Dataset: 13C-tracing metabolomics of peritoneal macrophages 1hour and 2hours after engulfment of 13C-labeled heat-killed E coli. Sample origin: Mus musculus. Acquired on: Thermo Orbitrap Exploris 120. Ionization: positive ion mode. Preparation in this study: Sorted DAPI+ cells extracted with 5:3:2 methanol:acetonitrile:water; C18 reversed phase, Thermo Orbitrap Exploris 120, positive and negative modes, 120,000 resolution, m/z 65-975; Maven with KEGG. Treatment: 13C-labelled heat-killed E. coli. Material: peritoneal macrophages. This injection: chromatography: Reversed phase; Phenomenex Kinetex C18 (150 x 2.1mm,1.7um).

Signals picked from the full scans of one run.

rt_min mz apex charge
0.57 152.130 1.9e5 -
0.57 284.135 1.7e5 -
0.57 121.088 1.7e5 -
0.57 170.092 1.6e5 -
0.57 161.128 1.6e5 -
0.57 298.097 1.5e5 -
0.57 244.166 1.5e5 -
0.57 110.071 1.2e5 -
0.57 231.065 1.1e5 -
0.57 115.566 7.3e4 -
0.57 80.049 7.2e4 -
0.57 145.085 6.7e4 -
0.57 298.187 5.4e4 -
0.57 285.119 5.3e4 -
0.57 162.097 5.0e5 -
0.57 155.079 4.1e5 -
0.57 226.116 1.2e5 -
0.57 304.161 1.1e5 -
0.57 240.132 1.0e5 -
0.57 241.129 8.3e4 -
0.57 160.096 8.0e4 -
0.57 176.116 6.6e4 -
0.57 298.137 5.2e4 -
0.57 245.186 4.9e4 -
0.58 327.052 7.9e5 -
0.58 288.922 5.3e5 -
0.58 220.935 4.5e5 -
0.58 259.064 4.5e5 -
0.58 313.036 4.4e5 -
0.58 463.026 4.1e5 -
0.58 178.059 4.1e5 -
0.58 531.014 4.0e5 -
0.58 395.039 3.7e5 -
0.58 272.944 3.6e5 -
0.58 424.897 2.9e5 -
0.58 245.048 2.8e5 -
0.58 599.002 2.8e5 -
0.58 181.139 2.7e5 -
0.58 356.910 2.5e5 -
0.58 449.011 2.5e5 -
0.58 666.989 2.4e5 -
0.58 197.097 2.2e5 -
0.58 381.023 2.2e5 -
0.58 182.078 2.1e5 -
0.58 340.932 2.1e5 -
0.58 492.884 1.8e5 -
0.58 408.919 1.7e5 -
0.58 204.957 1.6e5 -
0.58 476.907 1.3e5 -
0.58 628.859 1.2e5 -
0.58 802.964 1.2e5 -
0.58 184.079 1.2e5 -
0.58 343.026 1.1e5 -
0.58 225.915 9.4e4 -
0.58 198.190 8.1e4 -
0.58 193.035 6.9e4 -
0.58 748.857 6.0e4 -
0.58 411.013 5.9e4 -
0.58 736.858 7.9e5 -
0.58 804.845 6.2e5 -
0.58 219.083 4.7e5 -
0.58 197.101 4.0e5 -
0.58 872.833 3.9e5 -
0.58 200.041 3.7e5 -
0.58 974.814 3.2e5 -
0.58 516.998 2.0e5 -
0.58 336.015 2.0e5 -
0.58 584.986 1.8e5 -
0.58 304.895 1.7e5 -
0.58 287.070 1.7e5 -
0.58 355.058 1.7e5 -
0.58 560.872 1.6e5 -
0.58 734.977 1.6e5 -
0.58 491.033 1.4e5 -
0.58 539.978 1.4e5 -
0.58 559.020 1.4e5 -
0.58 652.973 1.3e5 -
0.58 696.847 1.2e5 -
0.58 720.961 1.1e5 -
0.58 544.894 1.1e5 -
0.58 440.870 1.1e5 -
0.58 423.045 1.1e5 -
0.58 404.003 1.0e5 -
0.58 471.991 1.0e5 -
0.58 206.061 9.2e4 -
0.58 576.845 8.9e4 -
0.58 508.857 8.9e4 -
0.58 268.028 8.9e4 -
0.58 306.895 8.1e4 -
0.58 764.834 8.1e4 -
0.58 870.951 7.8e4 -
0.58 329.010 7.4e4 -
0.58 185.115 7.1e4 -
0.58 469.047 7.1e4 -
0.58 193.131 7.0e4 -
0.58 644.833 6.8e4 -
0.58 832.821 5.6e4 -
0.58 677.919 5.4e4 -
0.58 399.145 5.0e4 -
0.58 173.078 4.7e4 -
0.58 389.884 4.4e4 -
0.59 258.899 9.1e5 -
0.59 778.838 8.9e5 -
0.59 106.951 8.4e5 -
0.59 812.832 7.9e5 -
0.59 922.800 7.9e5 -
0.59 752.831 7.3e5 -
0.59 642.863 7.2e5 -
0.59 846.825 6.6e5 -
0.59 820.819 6.2e5 -
0.59 684.844 6.1e5 -
0.59 462.862 5.4e5 -
0.59 394.874 5.1e5 -
0.59 666.825 4.7e5 -
0.59 122.925 4.5e5 -
0.59 600.883 4.3e5 -
0.59 530.849 4.3e5 -
0.59 598.837 3.9e5 -
0.59 802.799 3.9e5 -
0.59 888.806 3.5e5 -
0.59 734.812 3.4e5 -
0.59 760.819 3.3e5 -
0.59 692.831 3.1e5 -
0.59 265.112 2.9e5 -
0.59 726.825 2.7e5 -
0.59 70.542 2.7e5 -
0.59 870.787 2.5e5 -
0.59 828.806 2.4e5 -
0.59 246.181 2.4e5 -
0.59 326.887 2.4e5 -
0.59 669.372 2.4e5 -
0.59 703.365 2.1e5 -
0.59 753.333 1.4e5 -
0.59 207.051 1.3e5 -
0.59 312.911 1.2e5 -
0.59 441.189 1.2e5 -
0.59 268.163 9.8e4 -
0.59 260.197 7.5e4 -
0.59 281.904 7.0e4 -
0.59 290.146 7.0e4 -
0.59 136.590 6.7e4 -
0.59 349.892 6.6e4 -
0.59 351.057 9.1e5 -
0.59 419.045 6.9e5 -
0.59 487.032 5.8e5 -
0.59 555.020 5.1e5 -
0.59 123.594 4.7e5 -
0.59 425.215 4.0e5 1
0.59 623.007 3.6e5 -
0.59 189.135 2.4e5 -
0.59 253.910 1.7e5 -
0.59 140.068 1.3e5 -
0.59 365.193 1.2e5 -
0.59 275.892 9.3e4 -
0.59 624.845 9.2e4 -
0.59 179.090 6.5e4 -
0.59 301.075 6.4e4 -
0.60 150.014 7.4e5 -
0.60 277.062 6.1e5 1
0.60 285.989 5.6e5 -
0.60 299.044 4.7e5 -
0.60 193.082 4.4e5 -
0.60 185.990 3.6e5 -
0.60 207.972 2.5e5 -
0.60 215.064 1.7e5 -
0.60 128.076 1.4e5 -
0.60 185.053 1.3e5 -
0.60 76.039 1.3e5 -
0.60 237.046 1.3e5 -
0.60 165.988 1.3e5 -
0.60 192.999 1.1e5 -
0.60 207.035 9.9e4 -
0.60 241.031 9.6e4 -
0.60 177.025 6.3e5 -
0.60 155.043 5.9e5 -
0.60 206.055 5.7e5 -
0.60 296.066 5.2e5 -
0.60 164.008 5.2e5 -
0.60 216.923 5.0e5 -
0.60 234.108 5.0e5 -
0.60 204.098 2.9e5 -
0.60 305.001 2.7e5 -
0.60 163.071 2.5e5 -
0.60 256.090 2.0e5 -
0.60 260.172 1.9e5 -
0.60 199.991 1.8e5 -
0.60 238.045 1.7e5 -
0.60 109.060 1.6e5 -
0.60 181.038 1.4e5 -
0.60 220.093 1.3e5 -
0.60 226.080 1.3e5 -
0.60 115.579 1.2e5 -
0.60 237.973 1.0e5 -
0.60 148.977 5.1e4 -
0.60 251.061 5.0e4 -
0.61 178.009 5.6e5 1
0.61 207.098 5.6e5 -
0.61 152.093 4.5e5 -
0.61 283.019 4.4e5 -
0.61 138.058 3.8e5 -
